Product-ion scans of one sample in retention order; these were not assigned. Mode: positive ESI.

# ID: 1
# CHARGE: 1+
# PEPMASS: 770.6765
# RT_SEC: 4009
(184.0793;9)
(439.4131;4)
(495.4897;3)
(627.5870;3)
(628.7385;6)
(629.5488;100)
(711.5671;19)
(727.4314;10)
(728.4819;3)
(752.7073;9)
(753.6094;6)

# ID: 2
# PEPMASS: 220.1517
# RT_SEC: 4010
(94.0322;4)
(95.1104;5)
(97.0781;3)
(112.0773;7)
(114.9877;4)
(118.0550;7)
(128.1487;8)
(137.0508;10)
(144.0719;13)
(145.1659;6)
(151.9565;5)
(158.1315;5)
(160.0856;66)
(161.1427;6)
(162.0929;20)
(164.1903;24)
(165.0254;4)
(177.1475;5)
(178.0989;12)
(187.1783;5)
(188.9952;4)
(202.1358;100)
(203.0736;26)
(204.0246;3)
(205.0280;3)

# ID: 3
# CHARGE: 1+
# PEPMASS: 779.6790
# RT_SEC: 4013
(146.9804;31)
(184.0717;55)
(299.6895;14)
(633.1667;15)
(655.6131;100)
(656.5623;12)
(707.9960;14)

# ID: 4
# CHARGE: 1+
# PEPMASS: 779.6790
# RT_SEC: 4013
(184.1145;4)
(261.1496;4)
(313.3187;4)
(325.2972;4)
(387.3613;4)
(390.3631;5)
(392.2733;9)
(393.3015;8)
(493.5377;5)
(505.5128;4)
(520.5229;5)
(521.5106;4)
(523.4296;14)
(525.4117;4)
(534.5904;5)
(536.5425;4)
(562.5775;6)
(590.5452;7)
(597.5549;5)
(638.6576;7)
(654.8224;8)
(655.6838;100)
(656.6954;33)
(721.2391;20)
(744.5728;52)
(747.6816;10)
(761.6942;22)
(762.7378;18)

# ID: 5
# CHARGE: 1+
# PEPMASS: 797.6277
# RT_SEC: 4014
(184.0310;12)
(196.9950;100)
(198.0048;32)
(198.9564;8)
(234.9831;9)
(237.0495;8)
(313.2219;10)
(467.4384;13)
(569.5059;15)
(579.4156;11)
(587.5310;8)
(597.5384;29)
(600.5354;23)
(601.6327;10)
(605.4557;8)
(613.5793;8)
(614.5499;8)
(646.5488;13)
(647.5199;16)
(656.6304;13)
(701.6013;7)
(715.5143;23)
(738.6726;9)
(741.6747;9)
(765.5983;43)
(766.6504;15)
(779.7336;46)
(782.6327;11)

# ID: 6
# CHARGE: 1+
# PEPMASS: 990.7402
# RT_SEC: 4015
(311.1812;3)
(335.1744;4)
(645.4631;100)
(646.2510;3)
(647.4810;5)
(669.6240;4)
(671.4714;10)
(695.4797;8)
(973.6946;27)

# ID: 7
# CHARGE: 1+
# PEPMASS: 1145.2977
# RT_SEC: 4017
(149.0434;6)
(163.0594;4)
(221.0831;4)
(223.0619;7)
(237.0772;100)
(238.0781;21)
(239.0744;14)
(299.0578;5)
(311.0947;5)
(355.0670;6)
(359.0277;4)

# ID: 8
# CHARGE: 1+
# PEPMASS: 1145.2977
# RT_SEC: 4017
(237.0175;100)
(238.0240;18)
(239.0797;13)
(266.9933;9)
(281.0618;15)
(311.0825;34)
(312.1707;12)
(313.2521;10)
(355.0759;46)
(355.9398;18)
(357.1899;23)
(371.0815;13)
(372.9600;8)
(387.1034;8)
(429.1546;18)
(430.1969;12)
(431.1243;13)
(447.2040;8)
(459.1672;7)
(460.0005;7)
(503.2157;10)
(504.2847;8)
(505.2153;10)
(539.3517;9)
(609.5499;9)
(683.2574;9)
(763.6625;7)
(1113.3374;20)

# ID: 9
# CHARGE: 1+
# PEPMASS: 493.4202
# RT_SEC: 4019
(107.0219;3)
(109.0276;12)
(111.1407;3)
(121.1026;10)
(135.0239;11)
(137.0738;9)
(149.0376;10)
(151.1319;4)
(153.1262;3)
(155.0930;34)
(163.1153;8)
(165.1597;6)
(183.0715;22)
(209.2331;3)
(211.1458;4)
(219.1834;7)
(229.1111;11)
(237.1706;34)
(239.2151;4)
(257.2226;11)
(265.2334;79)
(285.2673;3)
(293.2914;2)
(321.2008;12)
(419.4745;8)
(448.3983;3)
(475.4388;5)
(493.4184;100)

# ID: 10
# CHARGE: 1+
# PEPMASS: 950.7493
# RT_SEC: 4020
(356.2424;1)
(407.4563;2)
(556.5580;2)
(565.4231;2)
(575.4418;2)
(589.5568;3)
(605.5662;2)
(607.4932;2)
(618.6054;3)
(621.5549;2)
(623.4935;3)
(646.6046;3)
(649.5687;3)
(650.4196;8)
(665.6312;4)
(666.4915;6)
(669.5282;1)
(670.4943;2)
(672.6409;2)
(693.3428;3)
(694.5776;14)
(756.7421;2)
(890.7014;2)
(914.7242;3)
(920.9081;2)
(932.7917;10)
(933.7687;5)
(950.7627;100)

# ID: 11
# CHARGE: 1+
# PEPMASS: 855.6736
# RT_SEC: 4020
(184.2220;36)
(223.0976;7)
(287.2100;14)
(326.2999;7)
(409.3753;21)
(464.5553;9)
(535.4281;9)
(554.0159;8)
(555.5370;8)
(581.4357;7)
(596.6806;12)
(597.5615;10)
(600.5441;9)
(612.4600;8)
(613.7294;19)
(623.6266;7)
(646.5882;8)
(647.6703;11)
(670.3582;9)
(706.8865;7)
(713.7167;11)
(714.6238;100)
(796.6696;15)
(797.7014;91)
(798.4182;20)
(823.6226;7)
(837.9392;54)
(838.6376;49)

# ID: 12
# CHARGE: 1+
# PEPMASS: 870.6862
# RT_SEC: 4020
(183.9993;100)
(541.5156;14)
(542.4948;11)
(565.4753;6)
(566.3813;4)
(589.4271;9)
(590.4742;9)
(642.5258;4)
(669.4570;9)
(670.4597;14)
(685.6378;7)
(852.8503;4)

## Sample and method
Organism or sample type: Mus musculus
Preparation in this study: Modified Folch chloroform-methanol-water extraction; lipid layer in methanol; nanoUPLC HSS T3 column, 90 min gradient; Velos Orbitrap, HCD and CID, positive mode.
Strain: C57BL/6J
Method: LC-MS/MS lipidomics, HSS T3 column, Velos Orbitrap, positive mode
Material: lung
Dataset: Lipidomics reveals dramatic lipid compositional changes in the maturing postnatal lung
